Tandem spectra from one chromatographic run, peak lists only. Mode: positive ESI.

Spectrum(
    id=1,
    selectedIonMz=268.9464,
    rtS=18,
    peaks=[(70.0656,9),(83.0610,8),(84.0814,13),(91.0554,5),(93.0447,13),(95.0606,7),(110.0717,100),(111.0736,6),(116.0701,9),(119.0500,5),(129.1032,7),(131.0018,6),(136.0762,17),(138.0554,6),(152.0578,12),(175.1189,12),(176.1195,6),(202.1105,5)]
)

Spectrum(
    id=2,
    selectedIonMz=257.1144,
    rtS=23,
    peaks=[(82.0536,5),(91.0554,9),(93.0454,6),(109.0626,5),(110.0362,6),(110.0718,100),(111.0742,5),(119.0489,16),(120.0553,9),(123.0465,12),(124.0688,25),(136.0758,54),(138.0665,10),(147.0437,7),(165.0553,15),(169.0375,6),(182.0815,6),(202.1100,14)]
)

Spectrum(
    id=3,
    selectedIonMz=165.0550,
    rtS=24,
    peaks=[(77.0397,26),(91.0545,50),(94.0397,3),(95.0494,100),(96.0531,4),(102.0491,3),(105.0456,10),(107.0720,5),(108.0444,4),(119.0492,33),(120.0592,5),(120.0819,14),(122.0954,5),(123.0445,47),(124.0467,6),(147.0436,4),(149.0459,3),(151.0624,37)]
)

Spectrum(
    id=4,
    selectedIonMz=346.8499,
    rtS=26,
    peaks=[(70.0657,79),(84.0819,20),(86.0968,35),(110.0722,61),(112.0868,20),(115.0876,46),(116.0706,35),(127.0880,69),(129.1028,64),(130.1004,19),(155.0818,23),(158.0929,61),(175.1192,100),(215.1155,38),(226.1182,39),(232.1398,20),(262.1505,20),(345.2235,74)]
)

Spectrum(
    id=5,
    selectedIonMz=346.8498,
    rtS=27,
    peaks=[(70.0658,68),(84.0812,17),(86.0970,21),(110.0712,49),(112.0868,46),(115.0876,25),(127.0869,27),(129.1026,45),(136.0618,16),(157.1091,16),(158.0927,18),(175.1198,41),(183.1501,30),(215.1142,15),(225.1719,100),(226.1197,13),(328.2005,29),(345.2234,84)]
)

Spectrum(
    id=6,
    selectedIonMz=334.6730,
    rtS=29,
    peaks=[(84.0822,12),(93.0469,7),(110.0714,100),(112.0882,5),(122.0715,5),(129.1035,10),(130.0871,5),(136.0762,38),(136.9324,5),(149.0608,11),(152.0829,6),(167.0921,6),(179.0927,6),(195.0868,7),(197.1022,6),(202.1135,6),(225.0959,6),(244.9517,8)]
)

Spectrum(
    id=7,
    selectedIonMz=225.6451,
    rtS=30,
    peaks=[(70.0660,23),(84.0815,32),(91.0547,3),(98.0599,6),(103.0542,18),(107.0499,4),(110.0729,8),(112.0879,14),(120.0814,100),(121.0852,7),(129.1035,6),(136.1124,5),(136.9311,9),(140.0837,6),(157.1082,9),(166.0846,3),(174.1364,6),(175.1179,4)]
)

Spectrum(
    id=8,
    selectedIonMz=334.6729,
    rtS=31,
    peaks=[(84.0811,26),(93.0453,6),(110.0717,100),(111.0746,6),(112.0864,11),(120.0802,7),(129.1024,14),(130.0863,8),(136.0772,31),(149.0593,15),(155.0929,6),(167.0921,7),(176.1201,10),(193.0954,7),(197.1024,7),(209.1050,6),(225.0966,7),(247.1304,6)]
)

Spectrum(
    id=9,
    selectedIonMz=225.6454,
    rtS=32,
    peaks=[(70.0661,25),(84.0818,39),(91.0550,5),(98.0603,7),(103.0550,27),(110.0714,10),(112.0875,13),(115.0879,5),(118.9205,4),(120.0811,100),(121.0846,10),(136.9307,6),(140.0822,5),(142.0867,4),(157.1089,10),(174.1352,8),(181.1324,4),(223.1573,4)]
)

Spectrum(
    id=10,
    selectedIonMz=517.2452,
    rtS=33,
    peaks=[(70.0662,22),(110.0720,22),(127.0866,100),(155.0829,70),(162.1026,11),(167.0939,11),(195.0879,12),(226.1149,12),(241.0846,10),(257.1262,18),(258.1064,18),(266.1192,10),(275.1374,13),(335.1402,17),(380.1669,13),(463.2040,14),(491.1983,12),(517.2402,22)]
)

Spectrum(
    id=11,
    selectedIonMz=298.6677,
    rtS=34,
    peaks=[(70.0660,79),(84.0449,52),(110.0714,62),(112.0871,44),(115.0871,44),(116.0711,35),(127.0865,48),(140.0820,21),(155.0826,34),(158.0928,41),(175.1189,100),(181.0972,80),(209.0926,52),(240.1470,39),(255.1469,33),(268.1415,80),(272.1728,30),(297.1676,63)]
)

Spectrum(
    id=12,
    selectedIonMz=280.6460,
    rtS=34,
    peaks=[(70.0663,8),(84.0463,5),(84.0813,28),(93.0473,5),(95.0607,5),(110.0718,100),(111.0740,4),(112.0865,6),(115.0867,5),(120.0810,14),(156.0772,4),(175.1203,4),(190.0610,4),(212.1188,14),(241.1310,4),(257.1371,10),(268.1088,6),(269.1207,4)]
)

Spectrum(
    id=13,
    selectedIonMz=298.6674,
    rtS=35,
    peaks=[(70.0658,95),(84.0453,55),(110.0717,29),(112.0872,68),(115.0867,45),(116.0706,25),(127.0871,47),(140.0824,29),(155.0818,27),(158.0921,27),(175.1195,100),(181.0973,72),(209.0925,55),(240.1462,42),(255.1454,37),(268.1404,75),(272.1715,27),(297.1673,49)]
)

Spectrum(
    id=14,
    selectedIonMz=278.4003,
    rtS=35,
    peaks=[(70.0661,30),(83.0630,9),(84.0444,14),(84.0811,23),(86.0974,11),(93.0454,9),(102.0540,12),(110.0720,100),(111.0736,8),(112.0876,32),(120.0819,12),(130.0974,8),(136.0764,11),(175.1193,27),(190.0612,13),(212.1191,13),(225.1006,10),(241.1283,13)]
)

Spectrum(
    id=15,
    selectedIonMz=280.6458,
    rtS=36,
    peaks=[(70.0664,15),(83.0604,12),(84.0434,12),(84.0820,19),(86.0977,7),(93.0449,12),(95.0599,9),(102.0548,7),(110.0715,100),(112.0862,13),(115.0879,11),(116.0706,15),(120.0808,11),(130.0980,8),(164.9830,7),(175.1204,13),(241.1297,13),(257.1382,7)]
)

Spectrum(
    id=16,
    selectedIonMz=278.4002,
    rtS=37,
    peaks=[(70.0659,11),(83.0609,15),(84.0443,15),(84.0824,11),(86.0968,12),(102.0559,9),(110.0718,100),(112.0879,18),(115.0884,9),(158.0945,9),(175.1203,29),(181.0976,12),(215.1401,12),(225.0971,14),(241.1311,11),(243.1521,15),(258.1572,12),(269.1268,23)]
)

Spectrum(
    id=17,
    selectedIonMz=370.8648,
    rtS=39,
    peaks=[(70.0666,13),(110.0714,100),(112.0874,17),(127.0887,10),(128.0900,15),(129.1032,11),(136.0762,10),(158.0930,16),(175.1198,33),(208.0679,10),(215.1376,18),(236.0674,11),(239.1145,11),(241.1282,25),(243.1482,13),(279.1441,12),(286.1581,10),(288.2042,13)]
)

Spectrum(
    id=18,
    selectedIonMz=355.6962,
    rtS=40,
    peaks=[(70.0661,35),(84.0811,11),(110.0711,14),(127.0872,6),(129.1026,57),(130.0505,12),(139.0858,5),(147.0768,41),(148.0813,5),(155.0816,4),(157.0973,38),(185.0916,5),(186.1246,26),(187.1275,5),(227.1025,12),(244.1296,100),(245.1305,9),(283.1777,15)]
)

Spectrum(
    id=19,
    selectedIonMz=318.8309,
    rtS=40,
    peaks=[(83.0605,13),(84.0445,21),(86.0980,15),(110.0723,100),(112.0879,16),(116.0708,14),(136.0772,13),(136.9310,33),(154.9426,22),(156.1151,11),(158.0928,27),(175.1200,61),(190.0628,12),(209.0918,11),(228.9797,37),(246.9908,25),(269.1266,18),(288.2018,18)]
)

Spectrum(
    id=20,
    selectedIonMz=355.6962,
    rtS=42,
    peaks=[(70.0658,51),(84.0814,11),(110.0722,4),(127.0865,8),(129.1028,58),(130.0505,19),(130.1059,5),(139.0869,4),(147.0769,48),(155.0819,5),(157.0980,44),(185.0913,4),(186.1244,32),(187.1266,4),(227.1030,12),(244.1294,100),(245.1325,11),(283.1771,16)]
)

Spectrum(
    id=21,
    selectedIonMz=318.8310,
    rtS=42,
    peaks=[(70.0660,20),(84.0454,14),(93.0446,18),(102.0539,11),(110.0721,100),(112.0865,23),(116.0708,18),(120.0805,13),(136.9323,23),(154.9406,16),(158.0925,23),(175.1191,48),(181.0959,12),(197.1293,12),(228.9798,23),(246.9915,25),(269.1259,21),(288.2054,17)]
)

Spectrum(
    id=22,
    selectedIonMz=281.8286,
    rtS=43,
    peaks=[(70.0658,36),(84.0812,46),(86.0973,14),(102.0558,8),(110.0726,27),(115.0872,9),(116.0722,15),(120.0824,22),(129.1033,100),(158.0941,29),(173.0947,14),(175.1205,19),(186.1231,12),(199.1100,24),(213.1240,10),(215.1124,12),(227.1021,11),(232.1418,17)]
)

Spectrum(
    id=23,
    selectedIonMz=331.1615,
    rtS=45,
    peaks=[(84.0451,25),(86.0972,100),(102.0548,42),(110.0714,14),(112.0876,16),(115.0872,17),(116.0712,51),(154.0587,27),(158.0926,37),(175.1187,95),(181.0605,36),(195.0765,16),(217.0819,74),(227.1033,27),(245.0758,25),(269.1237,28),(287.1357,20),(304.1626,42)]
)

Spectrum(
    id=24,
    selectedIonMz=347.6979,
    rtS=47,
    peaks=[(70.0659,25),(84.0816,11),(110.0720,22),(115.0849,5),(127.0872,12),(129.1027,63),(130.0500,15),(130.1055,6),(141.1028,23),(147.0767,48),(155.0820,5),(169.0982,6),(175.1195,5),(186.1240,28),(227.1029,11),(244.1295,100),(245.1352,9),(283.1757,14)]
)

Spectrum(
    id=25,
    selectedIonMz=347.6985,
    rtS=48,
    peaks=[(70.0658,58),(84.0812,29),(98.0611,8),(110.0715,29),(115.0870,10),(127.0858,7),(129.1023,84),(130.0503,19),(130.1067,12),(141.1021,30),(147.0772,43),(169.1005,9),(186.1241,32),(227.1028,10),(244.1301,100),(245.1307,15),(283.1758,12),(311.1737,6)]
)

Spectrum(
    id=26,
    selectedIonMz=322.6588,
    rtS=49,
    peaks=[(93.0449,12),(107.0475,8),(110.0716,100),(120.0569,11),(136.0762,13),(136.9309,38),(149.0144,9),(154.9406,34),(156.0785,7),(164.9290,7),(172.9533,22),(176.1179,18),(190.9626,9),(195.0873,9),(228.9783,37),(231.1254,15),(246.9914,30),(249.1338,10)]
)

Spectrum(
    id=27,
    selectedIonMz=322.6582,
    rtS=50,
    peaks=[(83.0616,11),(84.0804,7),(110.0718,100),(112.0894,7),(119.0484,6),(136.0768,9),(136.9319,29),(152.0822,6),(154.9417,17),(172.9539,22),(176.0824,5),(176.1195,6),(202.1105,7),(225.0992,5),(228.9784,30),(231.1256,5),(246.9886,38),(267.1132,9)]
)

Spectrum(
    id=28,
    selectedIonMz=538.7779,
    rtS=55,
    peaks=[(70.0666,14),(127.0870,93),(129.1028,17),(155.0817,100),(156.0862,13),(224.1405,10),(226.1197,24),(244.1311,46),(252.1333,16),(283.1401,13),(323.1723,11),(340.1592,13),(409.1850,13),(413.2160,17),(454.2040,16),(461.7401,21),(462.2392,18),(538.7822,12)]
)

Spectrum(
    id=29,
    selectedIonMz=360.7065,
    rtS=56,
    peaks=[(70.0662,51),(84.0829,8),(98.0610,19),(110.0715,30),(126.0572,7),(127.0883,6),(129.1026,56),(130.0510,7),(147.0776,37),(155.0835,29),(186.1254,37),(195.1152,10),(225.1038,7),(227.1012,22),(244.1285,100),(245.1337,16),(283.1777,17),(284.1808,6)]
)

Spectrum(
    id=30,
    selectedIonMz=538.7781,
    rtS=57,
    peaks=[(70.0656,17),(115.0894,8),(127.0869,100),(128.0894,13),(129.1027,21),(147.0759,10),(155.0820,96),(156.0860,15),(226.1192,32),(244.1297,38),(252.1340,15),(283.1407,10),(323.1693,10),(340.1632,23),(437.1942,8),(454.2043,9),(461.7410,25),(462.2417,15)]
)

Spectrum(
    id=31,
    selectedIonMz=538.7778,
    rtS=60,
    peaks=[(70.0658,19),(126.0556,8),(127.0868,100),(128.0911,8),(129.1033,25),(147.0769,11),(155.0813,92),(156.0856,9),(226.1192,38),(244.1298,45),(245.1315,8),(252.1343,14),(283.1380,8),(340.1630,15),(409.1869,8),(413.2137,12),(461.7383,30),(462.2411,13)]
)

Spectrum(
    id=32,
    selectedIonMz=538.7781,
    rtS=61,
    peaks=[(70.0660,22),(127.0870,100),(128.0904,9),(129.1024,25),(147.0762,13),(155.0824,85),(156.0862,12),(198.1238,9),(226.1193,36),(244.1292,33),(252.1344,16),(283.1391,10),(340.1639,16),(357.1908,8),(413.2122,8),(454.2066,7),(461.7443,19),(462.2441,15)]
)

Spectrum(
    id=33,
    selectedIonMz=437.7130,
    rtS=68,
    peaks=[(70.0659,17),(110.0721,27),(112.0878,10),(115.0848,12),(116.0712,45),(127.0879,17),(129.0652,9),(152.0838,10),(155.0827,13),(173.0933,100),(183.0796,12),(209.0937,29),(226.1182,10),(240.1493,18),(268.1416,51),(297.1678,14),(312.1691,9),(343.1728,9)]
)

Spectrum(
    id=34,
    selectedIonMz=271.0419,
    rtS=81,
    peaks=[(96.0800,5),(98.9755,10),(112.9904,11),(131.0017,100),(133.0896,8),(148.1118,8),(149.0125,65),(167.0231,16),(177.0072,47),(181.0746,6),(225.0349,5),(261.0559,6)]
)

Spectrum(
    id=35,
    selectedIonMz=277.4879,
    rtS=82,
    peaks=[(85.0775,6),(99.0919,6),(100.0767,100),(110.0711,16),(112.0866,7),(116.0728,8),(131.0023,11),(138.0662,20),(142.0973,7),(175.0714,5),(181.0732,67),(185.0107,7),(239.1506,6),(254.1613,9),(255.0444,8),(266.9847,8),(271.0111,9)]
)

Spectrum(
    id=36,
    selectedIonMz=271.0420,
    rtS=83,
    peaks=[(82.9802,6),(90.9763,6),(98.9765,7),(112.9900,7),(131.0015,100),(134.9922,8),(136.9301,5),(148.1123,10),(149.0134,56),(167.0219,16),(177.0058,41),(181.0706,5),(195.0157,6),(201.0070,6)]
)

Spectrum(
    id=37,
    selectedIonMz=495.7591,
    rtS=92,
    peaks=[(70.0653,33),(115.0870,14),(126.0565,9),(127.0866,100),(155.0817,73),(156.0844,7),(186.0893,7),(197.1046,8),(226.1243,14),(244.1310,29),(323.1703,10),(341.1785,7),(370.1927,14),(382.1855,9),(418.7222,15),(419.2243,10),(454.2381,8),(479.2336,8)]
)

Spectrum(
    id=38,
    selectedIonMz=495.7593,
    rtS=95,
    peaks=[(70.0661,28),(112.0871,7),(115.0870,8),(127.0871,100),(128.0899,9),(147.0760,9),(155.0821,87),(156.0834,11),(195.1129,6),(226.1207,17),(227.1070,7),(244.1292,31),(252.1350,10),(340.1624,10),(418.7208,19),(419.2250,10),(454.2478,7),(479.2382,17)]
)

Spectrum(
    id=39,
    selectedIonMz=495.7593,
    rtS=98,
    peaks=[(70.0659,20),(112.0867,6),(115.0873,9),(126.0564,7),(127.0875,100),(128.0898,9),(155.0818,73),(156.0834,8),(198.1246,10),(226.1203,25),(244.1295,35),(323.1751,5),(340.1628,6),(370.1956,13),(418.7210,20),(419.2209,12),(454.2422,8),(479.2366,12)]
)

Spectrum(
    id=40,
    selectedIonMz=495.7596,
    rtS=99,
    peaks=[(70.0658,33),(115.0873,8),(126.0563,7),(127.0872,100),(128.0903,10),(155.0817,82),(195.1140,6),(198.1244,8),(226.1191,22),(244.1293,25),(370.1943,9),(370.6970,6),(382.1868,9),(418.7216,13),(419.2258,9),(454.2441,7),(468.2660,7),(479.2368,10)]
)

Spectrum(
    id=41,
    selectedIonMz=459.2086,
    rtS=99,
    peaks=[(70.0659,27),(127.0876,100),(130.0498,6),(147.0752,21),(155.0827,52),(157.0981,15),(198.1266,11),(226.1158,16),(244.1291,43),(245.1348,14),(300.1708,7),(331.1599,8),(336.1270,7),(353.1477,9),(382.1730,13),(383.1997,8),(406.1878,7),(430.7000,9)]
)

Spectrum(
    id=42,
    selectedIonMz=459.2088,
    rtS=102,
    peaks=[(70.0661,33),(127.0875,100),(130.0502,9),(147.0764,25),(155.0819,53),(156.0842,7),(185.0935,7),(226.1197,14),(227.1031,11),(244.1303,51),(245.1343,9),(252.1321,6),(308.1313,6),(323.1340,6),(331.1634,15),(380.1858,6),(382.1706,15),(405.1866,16)]
)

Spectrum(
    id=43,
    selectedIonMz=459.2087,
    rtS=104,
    peaks=[(70.0658,17),(127.0872,100),(128.0898,10),(130.0503,14),(147.0779,29),(155.0816,74),(157.0966,9),(186.0923,10),(226.1199,10),(227.1033,10),(244.1294,69),(245.1318,9),(252.1372,9),(323.1391,9),(331.1559,16),(353.1445,11),(395.1646,10),(405.1875,13)]
)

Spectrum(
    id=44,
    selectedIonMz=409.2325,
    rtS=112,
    peaks=[(70.0656,26),(98.0609,27),(110.0729,11),(126.0577,18),(129.1027,31),(136.0757,100),(137.0798,10),(147.0778,15),(167.1180,10),(181.0983,41),(186.1244,22),(227.1026,9),(244.1304,37),(283.1781,24),(312.1789,11),(312.6855,16),(380.2269,16),(381.2383,10)]
)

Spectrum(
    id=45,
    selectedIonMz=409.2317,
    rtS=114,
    peaks=[(70.0665,66),(98.0606,51),(110.0711,22),(126.0557,37),(129.1028,59),(136.0759,24),(147.0774,24),(167.1178,18),(186.1234,59),(195.1129,21),(244.1287,100),(245.1347,18),(283.1771,77),(284.1788,24),(312.1794,32),(312.6837,20),(380.2289,45),(381.2365,14)]
)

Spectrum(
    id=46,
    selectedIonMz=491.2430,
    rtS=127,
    peaks=[(70.0664,81),(110.0721,99),(127.0862,76),(155.0830,100),(197.1061,75),(214.1301,58),(226.1196,96),(244.1292,38),(252.1074,34),(297.1605,48),(335.1476,42),(363.1419,51),(380.1704,39),(411.2459,38),(439.2401,42),(468.2676,92),(469.2755,43),(479.2398,33)]
)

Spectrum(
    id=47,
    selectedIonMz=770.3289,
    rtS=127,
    peaks=[(72.0813,26),(131.0832,23),(159.0767,75),(159.1125,25),(175.1196,18),(187.1070,34),(215.1021,26),(240.1353,63),(262.1537,18),(302.1358,53),(373.1728,47),(463.2271,78),(591.2836,53),(720.3289,42),(721.3334,21),(761.3243,27),(761.8203,21),(770.3294,100)]
)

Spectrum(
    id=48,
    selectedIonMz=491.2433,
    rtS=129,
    peaks=[(70.0660,40),(110.0717,83),(115.0869,25),(127.0865,41),(155.0845,34),(197.1036,72),(214.1305,46),(226.1204,57),(252.1098,27),(257.1238,23),(297.1607,28),(335.1475,32),(363.1401,21),(380.1709,28),(411.2443,24),(468.2661,100),(469.2699,33),(479.2359,37)]
)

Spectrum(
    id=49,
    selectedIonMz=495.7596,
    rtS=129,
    peaks=[(70.0672,19),(110.0704,8),(115.0871,18),(126.0584,8),(127.0877,100),(128.0909,9),(147.0769,11),(155.0816,45),(156.0834,12),(198.1235,12),(226.1184,11),(244.1299,45),(340.1663,9),(370.1968,15),(370.6943,12),(418.7227,18),(419.2248,10),(468.2675,10)]
)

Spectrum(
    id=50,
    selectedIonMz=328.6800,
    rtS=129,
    peaks=[(70.0658,7),(83.0601,8),(84.0815,23),(110.0721,100),(111.0740,7),(129.1024,13),(155.0916,23),(156.0968,9),(157.1001,7),(176.0809,9),(177.0067,7),(221.1030,11),(239.1485,16),(240.1334,13),(248.1148,5),(249.0978,7),(263.1427,6),(266.1261,17)]
)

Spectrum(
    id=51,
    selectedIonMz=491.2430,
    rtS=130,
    peaks=[(70.0660,39),(110.0717,90),(115.0871,32),(155.0846,20),(167.0929,24),(197.1039,74),(214.1305,40),(226.1205,44),(243.1444,19),(252.1091,25),(257.1244,25),(335.1472,30),(380.1685,24),(411.2461,25),(439.2417,21),(468.2677,100),(469.2705,29),(479.2354,30)]
)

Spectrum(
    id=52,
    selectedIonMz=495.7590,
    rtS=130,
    peaks=[(70.0655,37),(110.0725,26),(115.0865,14),(127.0873,84),(128.0892,12),(155.0814,100),(156.0867,15),(197.1020,34),(214.1303,20),(226.1194,46),(244.1293,34),(252.1348,12),(271.1482,11),(323.1753,13),(370.1925,18),(418.7190,24),(468.2685,18),(479.2414,13)]
)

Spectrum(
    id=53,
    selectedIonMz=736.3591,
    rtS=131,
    peaks=[(110.0714,21),(197.1028,13),(214.1291,10),(257.1262,13),(258.1097,8),(266.1270,6),(412.1960,5),(585.2996,9),(585.8000,6),(599.2975,10),(599.7999,6),(607.8093,9),(608.3122,5),(663.3263,15),(663.8254,10),(727.8513,16),(728.3503,13),(736.3600,100)]
)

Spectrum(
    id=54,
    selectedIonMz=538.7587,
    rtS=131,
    peaks=[(70.0666,8),(84.0457,12),(127.0855,46),(130.0508,11),(147.0758,40),(155.0826,59),(197.1056,10),(226.1204,8),(227.1010,12),(244.1291,100),(245.1362,14),(252.1339,14),(323.1762,10),(454.2027,13),(461.2177,9),(471.2293,9),(496.2644,9),(504.2245,14)]
)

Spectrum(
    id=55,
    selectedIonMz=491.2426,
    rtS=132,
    peaks=[(70.0657,46),(110.0717,83),(115.0870,23),(127.0867,19),(155.0849,19),(167.0929,22),(197.1039,67),(214.1300,40),(226.1203,46),(252.1087,26),(257.1240,23),(335.1462,34),(380.1681,26),(411.2463,26),(439.2405,21),(468.2664,100),(469.2708,25),(479.2361,24)]
)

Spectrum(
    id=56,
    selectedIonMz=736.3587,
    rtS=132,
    peaks=[(110.0718,24),(197.1041,17),(214.1292,14),(257.1247,10),(258.1077,11),(526.2361,8),(585.2999,9),(585.7978,6),(599.2945,13),(599.7982,7),(607.8115,10),(608.3060,7),(663.3291,14),(663.8246,8),(727.8494,13),(728.3475,10),(728.8465,7),(736.3591,100)]
)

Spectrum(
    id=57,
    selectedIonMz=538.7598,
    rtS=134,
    peaks=[(70.0651,20),(127.0870,41),(130.0494,14),(147.0775,27),(155.0821,42),(195.1114,9),(209.0911,8),(212.1410,8),(226.1210,14),(244.1283,100),(245.1371,7),(252.1315,9),(266.1133,8),(420.2267,6),(454.2018,6),(471.2387,9),(477.2435,9),(535.7417,11)]
)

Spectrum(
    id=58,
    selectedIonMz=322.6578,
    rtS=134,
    peaks=[(83.0599,11),(93.0447,11),(110.0717,100),(112.0872,8),(129.1017,7),(136.0767,11),(136.9312,17),(152.0854,6),(154.9411,6),(176.0839,9),(179.0938,6),(228.9776,10),(231.1226,14),(239.1122,12),(246.9872,8),(247.1263,7),(258.0978,5),(267.1077,5)]
)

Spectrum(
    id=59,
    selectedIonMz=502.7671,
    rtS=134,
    peaks=[(70.0658,18),(112.0867,16),(126.0543,13),(127.0862,51),(129.1021,12),(147.0765,18),(155.0824,41),(195.1113,18),(226.1194,30),(244.1281,100),(245.1308,14),(254.1616,12),(324.1642,11),(327.6825,11),(341.1806,76),(342.1841,17),(381.2061,11),(397.2154,11)]
)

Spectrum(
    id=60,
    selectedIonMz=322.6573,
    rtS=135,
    peaks=[(84.0805,10),(93.0471,6),(110.0714,100),(112.0867,12),(129.1026,6),(131.0036,6),(136.0763,13),(136.9308,19),(137.0799,7),(152.0808,5),(176.1160,13),(194.0934,8),(225.0954,9),(228.9783,10),(231.1247,21),(239.1104,7),(246.9857,6),(275.1244,6)]
)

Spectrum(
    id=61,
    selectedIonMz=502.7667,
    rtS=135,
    peaks=[(70.0659,33),(101.0724,12),(126.0543,18),(127.0870,68),(129.1012,20),(147.0766,23),(155.0821,63),(167.1175,11),(195.1122,23),(226.1181,33),(244.1293,100),(252.1336,12),(254.1597,17),(283.1395,12),(324.1638,12),(341.1798,41),(397.2160,12),(411.2353,24)]
)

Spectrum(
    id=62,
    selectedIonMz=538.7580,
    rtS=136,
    peaks=[(70.0659,17),(110.0729,7),(127.0864,36),(130.0501,13),(147.0760,38),(155.0820,46),(181.0986,8),(226.1174,12),(227.1030,16),(244.1286,100),(245.1289,16),(252.1318,14),(323.1642,7),(380.1923,8),(420.2234,6),(454.2040,11),(535.7377,10),(536.2396,9)]
)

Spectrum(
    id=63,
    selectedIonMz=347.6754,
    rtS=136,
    peaks=[(83.0600,8),(84.0820,11),(93.0452,14),(110.0707,100),(111.0756,7),(112.0845,6),(129.1003,9),(136.0781,7),(152.0843,7),(175.1175,7),(176.1175,6),(177.1031,5),(194.0934,12),(195.0869,5),(197.1058,4),(225.0960,6),(231.1245,17),(277.1418,8)]
)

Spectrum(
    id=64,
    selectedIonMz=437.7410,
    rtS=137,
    peaks=[(70.0656,32),(98.0600,17),(126.0546,23),(127.0865,100),(129.1020,54),(147.0760,21),(155.0812,95),(156.0836,9),(167.1174,11),(186.1232,36),(195.1120,14),(244.1285,71),(245.1310,11),(252.1342,12),(283.1755,60),(284.1780,11),(380.2286,56),(381.2305,16)]
)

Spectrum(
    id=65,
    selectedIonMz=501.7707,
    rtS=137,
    peaks=[(70.0656,20),(126.0549,17),(127.0856,54),(129.1029,21),(147.0754,20),(155.0812,69),(186.1230,10),(195.1135,20),(226.1169,36),(244.1278,100),(245.1322,9),(252.1327,17),(254.1622,11),(283.1407,15),(341.1824,43),(376.2063,13),(411.2332,16),(424.7289,9)]
)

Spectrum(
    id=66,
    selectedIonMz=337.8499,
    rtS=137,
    peaks=[(70.0653,40),(84.0808,26),(110.0711,100),(116.0710,20),(126.0540,13),(127.0862,38),(129.1018,44),(136.0741,16),(147.0753,27),(155.0812,15),(162.1029,12),(166.0609,18),(173.0903,12),(186.1232,30),(207.1228,18),(235.1168,23),(244.1281,52),(283.1736,23)]
)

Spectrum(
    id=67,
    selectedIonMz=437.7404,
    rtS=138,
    peaks=[(70.0654,33),(98.0600,15),(126.0545,22),(127.0862,100),(128.0895,9),(129.1020,50),(147.0759,19),(155.0810,83),(156.0841,8),(167.1170,9),(186.1231,36),(195.1124,14),(244.1282,72),(252.1338,12),(283.1753,59),(284.1783,9),(380.2275,54),(381.2296,12)]
)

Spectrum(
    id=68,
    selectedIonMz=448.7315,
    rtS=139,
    peaks=[(70.0655,19),(98.0597,6),(126.0545,12),(127.0862,100),(128.0873,14),(155.0803,71),(156.0806,13),(195.1102,8),(227.0987,7),(244.1285,23),(266.1074,9),(291.1462,9),(305.1551,6),(323.1707,18),(388.1924,29),(389.1828,9),(394.2079,6),(420.7191,9)]
)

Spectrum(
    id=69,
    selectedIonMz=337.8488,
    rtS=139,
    peaks=[(70.0652,37),(84.0805,12),(110.0710,100),(111.0738,8),(116.0696,12),(120.0806,11),(127.0874,21),(129.1016,36),(130.0494,13),(147.0753,30),(155.0811,11),(162.1021,21),(166.0600,13),(186.1237,23),(207.1225,10),(235.1153,22),(244.1285,36),(274.1309,10)]
)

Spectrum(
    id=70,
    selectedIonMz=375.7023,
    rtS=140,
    peaks=[(70.0655,65),(84.0439,24),(110.0711,28),(112.0863,47),(116.0700,100),(127.0870,45),(136.0764,34),(155.0800,31),(173.0913,58),(181.0969,48),(209.0913,54),(213.1236,33),(240.1436,28),(268.1388,57),(297.1659,25),(325.1607,47),(329.1901,26),(375.7027,92)]
)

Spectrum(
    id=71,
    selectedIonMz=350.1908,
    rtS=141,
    peaks=[(70.0650,11),(83.0601,6),(84.0808,7),(86.0966,25),(110.0709,69),(112.0863,6),(115.0863,7),(116.0708,7),(140.0817,6),(157.1330,37),(158.0921,18),(175.1180,84),(176.1195,11),(225.0967,6),(231.1202,7),(255.1436,23),(272.1703,100),(273.1729,14)]
)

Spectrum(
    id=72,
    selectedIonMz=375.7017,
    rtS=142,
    peaks=[(70.0650,70),(112.0868,73),(115.0868,43),(116.0700,100),(127.0870,37),(136.0744,26),(152.0817,36),(155.0807,36),(173.0912,56),(181.0959,48),(209.0909,84),(237.1325,32),(240.1435,26),(268.1398,94),(297.1657,47),(325.1599,64),(329.1914,25),(375.7011,77)]
)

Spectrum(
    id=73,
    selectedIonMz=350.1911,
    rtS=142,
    peaks=[(83.0602,9),(84.0445,10),(84.0811,8),(86.0964,21),(93.0437,9),(110.0713,100),(111.0741,11),(112.0869,9),(140.0812,9),(157.1320,20),(158.0931,12),(175.1174,72),(176.1170,14),(225.0956,10),(231.1221,15),(255.1435,18),(272.1695,82),(273.1743,13)]
)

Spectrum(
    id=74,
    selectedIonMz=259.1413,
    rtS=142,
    peaks=[(70.0654,51),(84.0818,22),(110.0714,30),(115.0544,21),(117.0577,21),(130.0649,55),(130.0869,22),(131.0010,15),(132.0800,100),(142.0636,19),(144.0793,18),(147.1116,14),(149.0118,10),(156.0780,12),(157.0952,12),(159.0912,88),(170.0599,83),(244.1651,16)]
)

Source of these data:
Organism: Homo sapiens
Acquired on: maXis
Study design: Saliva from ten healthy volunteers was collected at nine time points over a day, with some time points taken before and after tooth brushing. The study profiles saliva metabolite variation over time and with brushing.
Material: saliva
Time: time point 3
Extract: methanol
Dataset: SEED - Saliva Metabolomics
Keywords: SEED, Saliva
